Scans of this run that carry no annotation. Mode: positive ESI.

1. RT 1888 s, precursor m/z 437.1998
437.194 / 1.000
435.352 / 0.016
419.246 / 0.014
417.294 / 0.014
304.123 / 0.042
303.120 / 0.413
300.134 / 0.014
286.121 / 0.014
268.914 / 0.015
259.094 / 0.081
229.081 / 0.020
211.070 / 0.013
192.004 / 0.013
184.074 / 0.015
169.046 / 0.041
119.089 / 0.015
115.005 / 0.015
108.093 / 0.014

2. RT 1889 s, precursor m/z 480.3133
340.295 / 0.317
339.288 / 1.000
337.274 / 0.233
308.296 / 0.157
265.243 / 0.108
223.263 / 0.092
218.074 / 0.096
165.162 / 0.133
155.140 / 0.092
153.128 / 0.088
149.131 / 0.169
135.119 / 0.157
135.077 / 0.092
121.100 / 0.165
119.081 / 0.092
111.117 / 0.084
109.102 / 0.096
97.105 / 0.096

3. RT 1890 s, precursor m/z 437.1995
437.194 / 1.000
435.651 / 0.013
329.281 / 0.016
313.235 / 0.016
305.127 / 0.016
304.123 / 0.082
303.120 / 0.334
302.972 / 0.015
260.096 / 0.018
259.096 / 0.074
243.099 / 0.013
231.093 / 0.013
229.089 / 0.016
184.074 / 0.024
169.048 / 0.043
157.062 / 0.020
113.901 / 0.013
105.950 / 0.013

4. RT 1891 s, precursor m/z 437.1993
437.193 / 1.000
419.768 / 0.019
370.265 / 0.017
326.990 / 0.020
304.126 / 0.046
303.119 / 0.357
296.323 / 0.021
284.191 / 0.020
259.095 / 0.087
229.083 / 0.021
189.005 / 0.018
186.893 / 0.017
184.070 / 0.020
177.146 / 0.019
169.049 / 0.037
167.141 / 0.019
157.065 / 0.022
135.070 / 0.024

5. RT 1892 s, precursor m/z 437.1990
437.194 / 1.000
324.263 / 0.021
305.132 / 0.028
304.122 / 0.096
303.120 / 0.375
292.295 / 0.018
266.173 / 0.021
259.940 / 0.020
259.092 / 0.051
250.929 / 0.019
229.086 / 0.034
215.031 / 0.019
195.097 / 0.021
184.071 / 0.021
169.045 / 0.045
157.057 / 0.018
127.050 / 0.024
91.053 / 0.019

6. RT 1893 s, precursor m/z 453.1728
419.279 / 0.069
321.206 / 0.069
314.275 / 0.241
314.225 / 0.075
313.273 / 1.000
282.277 / 0.117
280.261 / 0.078
275.259 / 0.078
257.243 / 0.169
221.221 / 0.069
201.163 / 0.066
144.101 / 0.060
137.127 / 0.060
123.130 / 0.069
123.113 / 0.166
111.111 / 0.075
110.105 / 0.111
109.099 / 0.087

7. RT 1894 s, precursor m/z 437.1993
437.194 / 1.000
345.298 / 0.028
305.125 / 0.028
304.125 / 0.114
303.119 / 0.402
302.955 / 0.029
260.089 / 0.035
259.095 / 0.058
229.084 / 0.047
227.022 / 0.037
201.022 / 0.033
185.886 / 0.029
184.079 / 0.028
184.014 / 0.037
169.046 / 0.040
166.035 / 0.037
157.067 / 0.028
109.098 / 0.026

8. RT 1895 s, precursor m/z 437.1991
437.193 / 1.000
435.239 / 0.031
435.178 / 0.064
435.061 / 0.037
363.198 / 0.037
304.121 / 0.083
303.121 / 0.455
294.120 / 0.037
259.091 / 0.064
254.951 / 0.046
250.092 / 0.037
229.084 / 0.025
187.151 / 0.037
170.053 / 0.041
169.045 / 0.035
149.115 / 0.037
133.100 / 0.048
119.081 / 0.044

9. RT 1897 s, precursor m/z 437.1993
437.195 / 1.000
420.925 / 0.062
357.296 / 0.052
354.176 / 0.057
353.208 / 0.062
309.052 / 0.062
304.125 / 0.177
303.118 / 0.630
284.064 / 0.057
259.092 / 0.148
204.107 / 0.073
177.022 / 0.052
175.056 / 0.052
170.990 / 0.057
169.047 / 0.081
157.097 / 0.052
131.000 / 0.052
119.087 / 0.052

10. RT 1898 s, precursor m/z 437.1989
437.195 / 1.000
420.098 / 0.043
326.035 / 0.043
303.121 / 0.392
269.087 / 0.050
267.293 / 0.061
264.230 / 0.043
261.053 / 0.046
260.999 / 0.061
247.101 / 0.050
240.101 / 0.043
233.077 / 0.043
229.090 / 0.048
221.067 / 0.050
185.114 / 0.057
184.887 / 0.043
184.074 / 0.068
133.104 / 0.043

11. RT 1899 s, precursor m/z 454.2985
417.250 / 0.050
397.332 / 0.063
341.312 / 0.045
314.278 / 0.234
313.273 / 1.000
299.825 / 0.050
283.276 / 0.065
282.279 / 0.162
257.246 / 0.154
239.235 / 0.063
221.239 / 0.052
167.977 / 0.043
159.140 / 0.045
155.182 / 0.045
123.118 / 0.043
111.116 / 0.045
109.100 / 0.208
95.086 / 0.074

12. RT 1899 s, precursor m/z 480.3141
434.243 / 0.075
340.292 / 0.284
339.289 / 1.000
337.278 / 0.062
314.282 / 0.077
308.286 / 0.082
258.260 / 0.082
247.233 / 0.070
177.162 / 0.145
157.092 / 0.062
149.129 / 0.092
135.118 / 0.095
120.967 / 0.100
119.087 / 0.070
111.117 / 0.065
109.098 / 0.112
97.063 / 0.067
95.088 / 0.140

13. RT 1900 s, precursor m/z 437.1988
437.193 / 1.000
421.248 / 0.070
304.126 / 0.161
303.119 / 0.430
273.114 / 0.058
260.094 / 0.056
254.900 / 0.056
244.057 / 0.058
229.096 / 0.073
224.075 / 0.070
223.129 / 0.067
214.079 / 0.061
191.104 / 0.076
184.069 / 0.073
174.946 / 0.070
157.008 / 0.073
120.079 / 0.061
104.110 / 0.070

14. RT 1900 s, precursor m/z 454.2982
384.165 / 0.042
338.142 / 0.044
315.276 / 0.053
314.276 / 0.375
313.272 / 1.000
283.283 / 0.047
282.276 / 0.084
257.246 / 0.197
240.221 / 0.044
239.237 / 0.093
209.082 / 0.049
157.122 / 0.051
144.097 / 0.046
137.134 / 0.078
124.012 / 0.080
123.118 / 0.120
117.084 / 0.046
97.074 / 0.051

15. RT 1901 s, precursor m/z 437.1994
437.193 / 1.000
401.152 / 0.060
334.042 / 0.055
304.122 / 0.151
303.121 / 0.478
289.014 / 0.068
279.189 / 0.055
260.101 / 0.052
259.097 / 0.063
233.052 / 0.052
221.179 / 0.057
215.043 / 0.057
201.045 / 0.052
195.141 / 0.052
168.986 / 0.057
167.015 / 0.068
137.055 / 0.052
95.083 / 0.060

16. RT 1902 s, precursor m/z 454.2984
445.234 / 0.054
397.341 / 0.054
384.403 / 0.054
315.281 / 0.084
314.276 / 0.255
313.272 / 1.000
312.894 / 0.047
312.862 / 0.054
258.247 / 0.051
257.249 / 0.103
239.236 / 0.117
198.048 / 0.051
155.008 / 0.058
149.136 / 0.051
144.070 / 0.054
109.105 / 0.051
101.069 / 0.049
100.082 / 0.054

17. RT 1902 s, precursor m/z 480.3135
341.291 / 0.072
340.294 / 0.376
339.288 / 1.000
314.279 / 0.115
265.253 / 0.158
241.190 / 0.078
191.179 / 0.069
171.018 / 0.075
167.147 / 0.072
165.162 / 0.078
149.134 / 0.178
139.144 / 0.115
137.133 / 0.080
135.114 / 0.158
123.119 / 0.069
121.101 / 0.207
107.085 / 0.115
95.083 / 0.089

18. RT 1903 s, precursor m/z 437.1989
437.193 / 1.000
321.206 / 0.068
305.114 / 0.068
304.126 / 0.098
303.120 / 0.527
259.091 / 0.105
254.957 / 0.078
253.100 / 0.071
229.075 / 0.084
225.043 / 0.071
204.044 / 0.081
175.143 / 0.074
175.006 / 0.091
170.045 / 0.084
154.885 / 0.078
151.076 / 0.071
104.108 / 0.084
98.988 / 0.108

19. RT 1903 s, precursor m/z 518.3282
518.323 / 0.081
461.323 / 0.027
461.260 / 0.068
460.254 / 0.081
459.248 / 0.502
437.200 / 0.033
335.249 / 0.040
315.276 / 0.049
314.275 / 0.207
313.272 / 0.752
258.108 / 0.029
257.247 / 0.044
239.235 / 0.035
184.070 / 0.058
147.987 / 0.035
146.981 / 1.000
104.106 / 0.174
57.898 / 0.031

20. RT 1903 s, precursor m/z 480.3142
341.295 / 0.150
340.289 / 0.271
339.289 / 1.000
339.148 / 0.068
337.279 / 0.076
334.271 / 0.079
308.292 / 0.116
265.253 / 0.076
163.144 / 0.134
153.126 / 0.108
149.132 / 0.079
135.116 / 0.150
123.117 / 0.192
121.099 / 0.124
111.118 / 0.079
109.100 / 0.174
97.102 / 0.132
95.084 / 0.121

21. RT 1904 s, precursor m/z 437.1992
437.194 / 1.000
435.171 / 0.119
380.383 / 0.066
369.114 / 0.069
342.088 / 0.066
304.126 / 0.079
303.121 / 0.578
260.105 / 0.069
259.095 / 0.116
226.956 / 0.043
186.928 / 0.069
184.071 / 0.102
176.982 / 0.083
169.044 / 0.069
146.979 / 0.059
107.085 / 0.063

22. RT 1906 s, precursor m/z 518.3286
461.247 / 0.026
460.253 / 0.136
459.248 / 0.594
415.218 / 0.030
335.256 / 0.063
315.283 / 0.051
314.277 / 0.146
313.274 / 0.800
239.235 / 0.082
185.081 / 0.027
184.073 / 0.038
165.162 / 0.052
164.993 / 0.055
147.985 / 0.032
146.982 / 1.000
125.002 / 0.034
109.101 / 0.052
104.108 / 0.195

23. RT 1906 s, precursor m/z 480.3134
434.237 / 0.079
340.293 / 0.223
339.287 / 1.000
309.291 / 0.091
265.254 / 0.084
264.266 / 0.060
167.159 / 0.067
149.134 / 0.115
141.131 / 0.079
135.119 / 0.182
122.102 / 0.074
121.100 / 0.144
114.056 / 0.058
110.862 / 0.060
109.102 / 0.103
96.088 / 0.060
95.086 / 0.084
72.963 / 0.067

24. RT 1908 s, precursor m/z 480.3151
433.222 / 0.084
340.295 / 0.260
339.290 / 1.000
308.297 / 0.119
306.280 / 0.088
295.171 / 0.088
167.142 / 0.105
163.147 / 0.172
144.100 / 0.133
140.112 / 0.084
139.108 / 0.084
137.133 / 0.182
136.121 / 0.154
135.115 / 0.239
124.021 / 0.081
122.102 / 0.077
121.100 / 0.154
95.085 / 0.112

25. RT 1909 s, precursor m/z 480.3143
434.247 / 0.090
340.288 / 0.270
339.289 / 1.000
309.295 / 0.101
308.294 / 0.099
265.252 / 0.107
255.160 / 0.093
247.241 / 0.087
195.127 / 0.081
165.173 / 0.072
163.150 / 0.128
149.135 / 0.159
135.144 / 0.072
123.115 / 0.072
121.101 / 0.107
107.085 / 0.107
103.895 / 0.081
97.101 / 0.087

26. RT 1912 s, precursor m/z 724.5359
519.350 / 0.086
518.324 / 0.097
364.259 / 0.326
363.285 / 0.148
362.272 / 0.209
361.274 / 1.000
337.270 / 0.076
279.267 / 0.183
269.228 / 0.122
266.282 / 0.089
203.181 / 0.158
185.135 / 0.097
184.073 / 0.135
164.007 / 0.198
134.108 / 0.104
121.100 / 0.079
111.117 / 0.084
105.070 / 0.109

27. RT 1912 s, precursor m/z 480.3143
435.269 / 0.055
434.233 / 0.090
340.294 / 0.220
339.331 / 0.076
339.289 / 1.000
310.305 / 0.061
308.293 / 0.118
265.253 / 0.112
219.073 / 0.055
177.166 / 0.084
163.147 / 0.073
150.139 / 0.051
149.130 / 0.227
139.113 / 0.059
135.117 / 0.108
121.101 / 0.051
109.101 / 0.075
97.099 / 0.049

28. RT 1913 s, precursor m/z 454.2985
314.277 / 0.234
313.272 / 1.000
282.277 / 0.215
239.079 / 0.082
221.224 / 0.082
216.059 / 0.137
207.108 / 0.094
181.183 / 0.105
173.047 / 0.105
155.015 / 0.082
151.007 / 0.090
142.934 / 0.094
137.134 / 0.086
123.117 / 0.082
111.113 / 0.090
110.103 / 0.082
103.038 / 0.082
98.983 / 0.145

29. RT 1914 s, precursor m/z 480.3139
434.235 / 0.098
341.291 / 0.087
340.293 / 0.368
339.289 / 1.000
314.276 / 0.075
308.294 / 0.203
296.326 / 0.072
265.251 / 0.165
247.243 / 0.108
205.193 / 0.087
175.138 / 0.064
151.150 / 0.080
137.135 / 0.067
135.116 / 0.152
125.093 / 0.077
123.114 / 0.085
121.100 / 0.249
109.099 / 0.103

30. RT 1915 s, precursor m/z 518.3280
518.323 / 0.074
460.247 / 0.295
459.248 / 1.000
350.383 / 0.057
314.278 / 0.086
313.365 / 0.055
313.273 / 0.248
269.035 / 0.057
229.012 / 0.048
217.121 / 0.050
187.968 / 0.050
184.072 / 0.322
149.011 / 0.062
147.989 / 0.055
146.980 / 0.386
105.107 / 0.088
104.107 / 0.769
92.874 / 0.052

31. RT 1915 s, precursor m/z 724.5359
583.510 / 0.087
518.326 / 0.089
437.194 / 0.141
364.260 / 0.282
363.272 / 0.113
362.275 / 0.446
361.274 / 1.000
339.291 / 0.197
307.188 / 0.085
280.269 / 0.087
279.265 / 0.183
203.178 / 0.155
185.138 / 0.103
184.072 / 0.139
164.007 / 0.225
135.114 / 0.087
121.102 / 0.127
109.101 / 0.089

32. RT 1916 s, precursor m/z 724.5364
365.269 / 0.086
364.263 / 0.317
363.285 / 0.084
362.276 / 0.400
361.271 / 1.000
339.287 / 0.272
281.269 / 0.082
279.265 / 0.093
269.226 / 0.121
265.264 / 0.082
203.179 / 0.084
171.116 / 0.082
164.008 / 0.184
163.148 / 0.084
147.118 / 0.091
135.113 / 0.082
131.083 / 0.097
95.085 / 0.095

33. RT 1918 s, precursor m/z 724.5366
584.507 / 0.083
583.508 / 0.088
420.301 / 0.085
364.262 / 0.383
363.283 / 0.077
362.276 / 0.312
361.273 / 1.000
339.294 / 0.108
280.270 / 0.148
279.270 / 0.233
266.282 / 0.092
203.184 / 0.102
184.075 / 0.112
175.150 / 0.081
164.006 / 0.121
135.114 / 0.075
131.087 / 0.108
104.106 / 0.085

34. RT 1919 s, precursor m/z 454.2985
452.211 / 0.068
315.277 / 0.108
314.274 / 0.333
313.272 / 1.000
313.091 / 0.070
283.281 / 0.159
282.281 / 0.268
257.246 / 0.092
241.208 / 0.070
216.062 / 0.100
173.021 / 0.086
155.008 / 0.143
143.107 / 0.065
141.161 / 0.081
109.102 / 0.062
105.108 / 0.062
98.984 / 0.108
95.084 / 0.078

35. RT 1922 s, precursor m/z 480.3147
434.233 / 0.054
341.295 / 0.089
340.291 / 0.275
339.289 / 1.000
337.273 / 0.052
313.265 / 0.057
308.301 / 0.057
265.253 / 0.094
248.251 / 0.053
247.246 / 0.072
155.145 / 0.062
153.128 / 0.050
135.116 / 0.107
121.101 / 0.083
111.117 / 0.062
109.101 / 0.059
97.102 / 0.057
95.085 / 0.112

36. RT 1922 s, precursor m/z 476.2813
434.240 / 0.233
433.232 / 0.952
416.225 / 0.207
415.223 / 0.315
353.266 / 0.115
339.288 / 0.663
314.274 / 0.219
313.271 / 1.000
308.296 / 0.115
195.002 / 0.333
191.180 / 0.100
176.992 / 0.104
145.995 / 0.207
135.121 / 0.130
135.006 / 0.119
125.095 / 0.093
120.964 / 0.233
111.114 / 0.107

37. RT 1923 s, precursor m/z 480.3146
434.237 / 0.072
353.253 / 0.070
340.294 / 0.431
339.288 / 1.000
308.300 / 0.112
265.254 / 0.104
247.247 / 0.072
163.146 / 0.127
135.115 / 0.068
125.134 / 0.080
123.115 / 0.082
122.104 / 0.087
122.026 / 0.110
121.100 / 0.171
111.115 / 0.089
109.102 / 0.159
107.085 / 0.078
95.084 / 0.099

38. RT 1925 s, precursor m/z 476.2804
436.240 / 0.076
435.226 / 0.076
434.230 / 0.271
433.231 / 1.000
416.224 / 0.086
415.219 / 0.381
404.207 / 0.076
388.270 / 0.082
353.272 / 0.165
339.289 / 0.375
314.277 / 0.148
313.274 / 0.639
195.005 / 0.217
176.992 / 0.196
145.993 / 0.141
139.118 / 0.079
123.117 / 0.089
120.965 / 0.175

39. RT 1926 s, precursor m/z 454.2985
314.277 / 0.189
313.893 / 0.055
313.273 / 1.000
282.276 / 0.131
261.140 / 0.042
239.235 / 0.047
216.065 / 0.055
190.130 / 0.040
175.098 / 0.044
173.018 / 0.062
169.190 / 0.044
155.011 / 0.135
153.057 / 0.040
109.100 / 0.118
98.987 / 0.049
98.107 / 0.040
98.066 / 0.044
95.083 / 0.044

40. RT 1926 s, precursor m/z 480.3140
434.236 / 0.090
341.297 / 0.042
340.291 / 0.287
339.289 / 1.000
315.270 / 0.055
308.296 / 0.111
247.239 / 0.106
191.170 / 0.040
184.071 / 0.049
149.133 / 0.054
137.131 / 0.082
135.116 / 0.205
123.114 / 0.055
121.101 / 0.181
109.102 / 0.085
107.087 / 0.142
97.105 / 0.063
95.086 / 0.084

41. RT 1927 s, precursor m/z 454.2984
314.274 / 0.206
313.273 / 1.000
283.279 / 0.103
282.280 / 0.304
260.094 / 0.045
255.967 / 0.049
254.151 / 0.049
239.234 / 0.069
217.068 / 0.047
216.061 / 0.056
173.023 / 0.063
155.011 / 0.250
140.072 / 0.076
127.151 / 0.051
104.108 / 0.047
98.983 / 0.076
96.089 / 0.049
95.086 / 0.043

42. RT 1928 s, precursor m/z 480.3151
341.289 / 0.053
340.289 / 0.157
339.289 / 1.000
314.276 / 0.054
308.294 / 0.109
266.254 / 0.056
265.252 / 0.043
247.240 / 0.062
216.059 / 0.056
167.141 / 0.050
163.149 / 0.087
149.132 / 0.081
135.117 / 0.185
123.118 / 0.072
121.101 / 0.131
111.117 / 0.057
109.099 / 0.062
95.086 / 0.168

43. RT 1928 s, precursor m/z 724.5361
724.528 / 0.072
519.332 / 0.088
518.320 / 0.174
364.264 / 0.180
362.277 / 0.313
361.273 / 1.000
339.292 / 0.074
337.271 / 0.111
269.226 / 0.090
266.281 / 0.069
203.177 / 0.097
197.118 / 0.069
185.133 / 0.077
184.074 / 0.229
175.153 / 0.099
121.100 / 0.111
107.085 / 0.072
104.108 / 0.076

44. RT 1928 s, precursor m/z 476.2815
435.226 / 0.137
434.239 / 0.196
433.231 / 1.000
416.225 / 0.105
415.220 / 0.212
353.262 / 0.108
339.290 / 0.820
314.278 / 0.190
313.273 / 0.582
311.998 / 0.095
213.187 / 0.098
195.001 / 0.376
164.008 / 0.180
162.204 / 0.078
146.000 / 0.095
123.114 / 0.091
120.966 / 0.245
109.098 / 0.363

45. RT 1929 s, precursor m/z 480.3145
434.235 / 0.048
340.291 / 0.214
339.287 / 1.000
308.298 / 0.147
248.245 / 0.051
247.240 / 0.072
191.180 / 0.051
177.159 / 0.055
169.154 / 0.041
163.146 / 0.042
153.124 / 0.054
149.135 / 0.046
137.131 / 0.047
135.119 / 0.048
125.094 / 0.058
121.102 / 0.110
111.116 / 0.092
109.102 / 0.125

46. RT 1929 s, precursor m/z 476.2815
435.230 / 0.057
434.398 / 0.057
434.236 / 0.206
433.231 / 1.000
415.220 / 0.072
353.261 / 0.061
339.291 / 0.295
337.276 / 0.068
335.256 / 0.098
313.271 / 0.304
195.003 / 0.131
176.991 / 0.162
163.147 / 0.057
139.111 / 0.101
125.128 / 0.063
120.967 / 0.123
110.981 / 0.059
109.098 / 0.094

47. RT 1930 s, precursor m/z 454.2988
327.073 / 0.034
315.282 / 0.036
314.279 / 0.108
313.274 / 1.000
283.284 / 0.046
282.281 / 0.172
239.229 / 0.084
186.146 / 0.034
185.150 / 0.036
180.037 / 0.031
173.021 / 0.032
155.012 / 0.064
149.137 / 0.032
142.039 / 0.034
130.998 / 0.031
109.103 / 0.050
98.988 / 0.038
93.075 / 0.036

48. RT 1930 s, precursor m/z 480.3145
434.232 / 0.057
341.295 / 0.094
340.291 / 0.294
339.289 / 1.000
314.273 / 0.104
308.293 / 0.132
265.247 / 0.068
163.149 / 0.061
153.126 / 0.065
149.132 / 0.132
136.120 / 0.060
135.116 / 0.074
123.117 / 0.104
113.094 / 0.068
111.117 / 0.066
109.101 / 0.124
107.087 / 0.063
95.086 / 0.063

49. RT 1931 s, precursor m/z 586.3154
583.314 / 0.076
519.317 / 0.153
518.393 / 0.084
518.321 / 0.360
461.258 / 0.189
460.254 / 0.207
459.249 / 1.000
453.089 / 0.095
443.001 / 0.095
313.274 / 0.189
282.281 / 0.087
264.266 / 0.113
146.986 / 0.204
138.055 / 0.084
105.112 / 0.153
104.107 / 0.818
98.984 / 0.073
62.951 / 0.091

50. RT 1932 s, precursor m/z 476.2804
435.238 / 0.060
434.240 / 0.375
433.231 / 1.000
416.219 / 0.085
415.223 / 0.199
353.264 / 0.080
339.288 / 0.590
314.279 / 0.110
313.273 / 0.444
308.294 / 0.076
195.004 / 0.316
176.994 / 0.089
163.145 / 0.057
151.154 / 0.062
149.133 / 0.085
145.997 / 0.128
120.965 / 0.162
111.086 / 0.062

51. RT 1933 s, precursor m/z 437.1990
437.193 / 0.688
435.191 / 0.070
425.252 / 0.058
381.391 / 0.122
380.388 / 1.000
372.176 / 0.087
348.286 / 0.064
342.055 / 0.058
330.241 / 0.058
328.960 / 0.061
303.119 / 0.178
260.094 / 0.061
242.188 / 0.061
209.016 / 0.058
181.052 / 0.064
169.045 / 0.079
158.972 / 0.064
146.984 / 0.061

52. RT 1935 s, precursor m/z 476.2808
434.233 / 0.295
433.232 / 1.000
415.220 / 0.175
353.267 / 0.058
339.290 / 0.565
315.297 / 0.058
314.276 / 0.086
313.272 / 0.516
265.245 / 0.074
247.234 / 0.061
195.003 / 0.230
176.991 / 0.068
145.996 / 0.132
121.104 / 0.063
120.964 / 0.195
120.092 / 0.047
109.104 / 0.053
95.044 / 0.047

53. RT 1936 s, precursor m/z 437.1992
381.390 / 0.244
380.437 / 0.084
380.388 / 1.000
379.999 / 0.065
352.920 / 0.068
336.900 / 0.062
321.138 / 0.081
304.157 / 0.062
303.117 / 0.334
259.098 / 0.065
184.075 / 0.088
181.046 / 0.078
176.979 / 0.065
169.051 / 0.049
163.145 / 0.062
119.087 / 0.065
115.072 / 0.071

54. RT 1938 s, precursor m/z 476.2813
435.245 / 0.125
434.233 / 0.225
433.232 / 1.000
415.223 / 0.254
354.266 / 0.060
353.264 / 0.150
339.291 / 0.470
314.275 / 0.110
313.273 / 0.405
308.298 / 0.048
195.001 / 0.125
176.991 / 0.057
164.011 / 0.076
145.998 / 0.081
121.099 / 0.051
120.967 / 0.111
109.098 / 0.053
95.088 / 0.051

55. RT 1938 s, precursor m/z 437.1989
437.193 / 0.436
434.324 / 0.054
382.378 / 0.059
381.391 / 0.124
380.460 / 0.052
380.388 / 1.000
339.288 / 0.054
304.118 / 0.057
303.116 / 0.175
281.256 / 0.057
264.256 / 0.054
255.977 / 0.072
231.099 / 0.057
230.094 / 0.052
195.094 / 0.052
190.964 / 0.064
184.073 / 0.070
181.057 / 0.054

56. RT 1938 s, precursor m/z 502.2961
460.248 / 0.090
459.248 / 0.205
438.213 / 0.093
363.290 / 0.120
361.272 / 0.158
340.291 / 0.278
339.287 / 1.000
321.139 / 0.072
271.985 / 0.099
195.003 / 0.065
186.080 / 0.070
185.074 / 0.097
184.074 / 0.093
164.008 / 0.442
145.997 / 0.097
120.966 / 0.609
109.100 / 0.088
104.105 / 0.131

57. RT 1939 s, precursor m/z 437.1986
435.186 / 0.069
419.263 / 0.072
381.387 / 0.318
380.388 / 1.000
326.940 / 0.072
304.121 / 0.066
303.118 / 0.138
283.120 / 0.069
260.100 / 0.063
259.104 / 0.066
258.023 / 0.079
227.205 / 0.072
224.182 / 0.063
184.067 / 0.104
173.982 / 0.066
156.047 / 0.063
125.133 / 0.069
124.995 / 0.079

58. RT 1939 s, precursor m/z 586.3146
529.357 / 0.080
525.234 / 0.051
519.327 / 0.222
518.319 / 0.291
461.233 / 0.086
460.250 / 0.237
459.248 / 1.000
438.194 / 0.058
340.167 / 0.053
313.277 / 0.055
265.278 / 0.049
261.024 / 0.053
240.095 / 0.051
197.084 / 0.051
146.982 / 0.086
120.083 / 0.055
105.111 / 0.140
104.106 / 0.375

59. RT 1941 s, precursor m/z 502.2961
499.272 / 0.056
460.249 / 0.065
459.247 / 0.290
437.193 / 0.081
361.274 / 0.097
340.294 / 0.085
339.289 / 1.000
247.243 / 0.052
195.003 / 0.115
185.078 / 0.052
184.072 / 0.075
182.019 / 0.079
165.161 / 0.083
164.007 / 0.314
146.000 / 0.075
124.939 / 0.052
120.966 / 0.666
104.106 / 0.133

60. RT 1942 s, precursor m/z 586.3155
524.283 / 0.086
519.322 / 0.077
518.322 / 0.441
461.246 / 0.084
460.253 / 0.242
459.331 / 0.041
459.247 / 1.000
458.521 / 0.045
437.205 / 0.141
416.235 / 0.041
313.277 / 0.126
174.053 / 0.039
173.099 / 0.039
146.982 / 0.071
146.088 / 0.047
105.110 / 0.099
104.107 / 0.801
104.001 / 0.047

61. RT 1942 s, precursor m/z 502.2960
499.341 / 0.090
459.242 / 0.227
363.285 / 0.072
361.274 / 0.117
340.291 / 0.262
339.290 / 1.000
326.278 / 0.070
247.243 / 0.087
195.182 / 0.067
195.009 / 0.097
185.073 / 0.095
184.072 / 0.175
165.015 / 0.077
164.008 / 0.539
145.997 / 0.070
121.100 / 0.132
120.966 / 0.913
104.107 / 0.100

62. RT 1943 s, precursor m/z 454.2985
398.174 / 0.092
314.279 / 0.420
313.273 / 1.000
282.280 / 0.189
257.251 / 0.089
240.101 / 0.073
220.949 / 0.057
214.082 / 0.059
199.953 / 0.059
184.074 / 0.078
181.022 / 0.062
165.170 / 0.065
155.010 / 0.170
137.130 / 0.062
123.119 / 0.051
117.089 / 0.051
109.102 / 0.070
98.984 / 0.057

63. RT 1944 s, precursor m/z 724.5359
518.320 / 0.425
459.250 / 0.124
365.259 / 0.137
364.267 / 0.343
362.273 / 0.332
361.322 / 0.113
361.273 / 1.000
339.285 / 0.102
337.271 / 0.084
279.266 / 0.232
261.259 / 0.119
203.178 / 0.197
185.133 / 0.133
184.073 / 0.241
123.113 / 0.126
119.085 / 0.093
105.067 / 0.080
104.106 / 0.108

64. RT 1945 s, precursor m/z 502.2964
481.319 / 0.092
460.250 / 0.088
459.250 / 0.338
361.276 / 0.073
340.291 / 0.240
339.290 / 1.000
315.311 / 0.066
265.250 / 0.094
247.245 / 0.094
195.003 / 0.077
186.078 / 0.145
185.074 / 0.116
184.070 / 0.127
164.008 / 0.574
146.981 / 0.062
135.119 / 0.079
120.966 / 0.956
104.106 / 0.059

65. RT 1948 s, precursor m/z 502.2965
499.358 / 0.048
460.256 / 0.111
459.248 / 0.253
361.267 / 0.051
345.169 / 0.048
341.290 / 0.065
340.291 / 0.230
339.288 / 1.000
265.255 / 0.095
185.077 / 0.069
164.008 / 0.456
158.964 / 0.065
135.116 / 0.103
120.966 / 0.721
111.116 / 0.048
107.116 / 0.046
104.109 / 0.049
95.083 / 0.055

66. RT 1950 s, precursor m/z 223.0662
211.008 / 0.126
210.012 / 0.065
209.010 / 0.609
207.031 / 0.376
198.970 / 0.065
197.971 / 0.074
196.976 / 0.118
194.999 / 0.071
191.000 / 1.000
189.021 / 0.076
181.071 / 0.071
178.997 / 0.079
152.023 / 0.062
151.020 / 0.076
147.947 / 0.062
133.102 / 0.074
118.994 / 0.062
94.935 / 0.065

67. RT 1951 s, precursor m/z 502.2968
460.246 / 0.101
459.249 / 0.242
437.213 / 0.052
363.290 / 0.060
361.272 / 0.056
340.292 / 0.191
339.289 / 1.000
265.246 / 0.059
195.002 / 0.062
165.009 / 0.060
164.007 / 0.487
145.997 / 0.111
123.116 / 0.065
121.101 / 0.064
120.965 / 0.546
111.117 / 0.054
109.101 / 0.060
104.107 / 0.054

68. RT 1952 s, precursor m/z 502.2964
461.246 / 0.070
460.251 / 0.173
459.246 / 0.208
437.187 / 0.096
362.267 / 0.058
353.227 / 0.058
340.293 / 0.292
339.289 / 1.000
265.254 / 0.078
195.003 / 0.114
176.990 / 0.094
164.007 / 0.677
158.966 / 0.094
153.126 / 0.067
135.137 / 0.056
123.121 / 0.061
121.101 / 0.081
120.965 / 0.773

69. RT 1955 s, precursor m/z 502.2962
460.256 / 0.112
459.249 / 0.324
437.191 / 0.093
379.290 / 0.065
361.274 / 0.087
341.296 / 0.055
340.294 / 0.198
339.290 / 1.000
195.001 / 0.146
165.012 / 0.096
164.007 / 0.280
158.963 / 0.060
145.998 / 0.120
139.116 / 0.065
121.100 / 0.075
120.965 / 0.579
111.080 / 0.052
95.084 / 0.058

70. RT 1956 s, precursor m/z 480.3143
341.295 / 0.117
340.291 / 0.292
339.289 / 1.000
308.297 / 0.096
265.254 / 0.077
247.241 / 0.104
167.140 / 0.040
153.127 / 0.035
151.145 / 0.047
149.129 / 0.047
135.117 / 0.139
125.132 / 0.040
123.118 / 0.034
121.102 / 0.115
111.116 / 0.056
109.100 / 0.078
107.085 / 0.048
95.086 / 0.050

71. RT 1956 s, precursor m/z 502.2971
460.249 / 0.131
459.246 / 0.507
442.237 / 0.092
437.190 / 0.083
363.282 / 0.099
361.272 / 0.187
341.298 / 0.099
340.292 / 0.294
339.288 / 1.000
265.255 / 0.170
195.003 / 0.170
165.007 / 0.097
164.009 / 0.617
163.145 / 0.121
158.964 / 0.083
145.996 / 0.206
121.102 / 0.134
120.966 / 0.859

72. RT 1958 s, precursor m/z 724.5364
584.509 / 0.143
583.506 / 0.130
524.273 / 0.081
392.288 / 0.110
364.261 / 0.436
363.295 / 0.073
362.274 / 0.259
361.272 / 1.000
337.273 / 0.079
284.295 / 0.071
279.267 / 0.242
203.177 / 0.147
173.132 / 0.100
164.008 / 0.126
135.113 / 0.098
133.099 / 0.077
119.085 / 0.088
107.087 / 0.130

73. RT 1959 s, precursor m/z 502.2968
460.250 / 0.075
459.249 / 0.373
441.238 / 0.039
428.275 / 0.042
361.269 / 0.101
341.293 / 0.050
340.294 / 0.200
339.289 / 1.000
338.867 / 0.040
265.250 / 0.150
226.956 / 0.058
176.989 / 0.047
164.008 / 0.684
158.966 / 0.066
145.997 / 0.138
120.965 / 0.459
120.002 / 0.037
109.098 / 0.039

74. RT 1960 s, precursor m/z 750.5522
703.484 / 0.116
544.337 / 0.224
437.195 / 0.119
390.277 / 0.209
387.290 / 0.616
385.267 / 0.198
364.258 / 0.175
362.278 / 0.563
361.274 / 1.000
269.231 / 0.123
241.201 / 0.172
203.179 / 0.183
184.072 / 0.235
164.008 / 0.198
149.134 / 0.149
145.103 / 0.160
121.105 / 0.116
105.071 / 0.146

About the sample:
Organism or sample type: Homo sapiens
Acquired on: maXis
Sample: clinical group: cystic fibrosis; material: sputum; method: maXis instrument, HPLC
Project: CF sputum HPLC CF v non-CF maxis
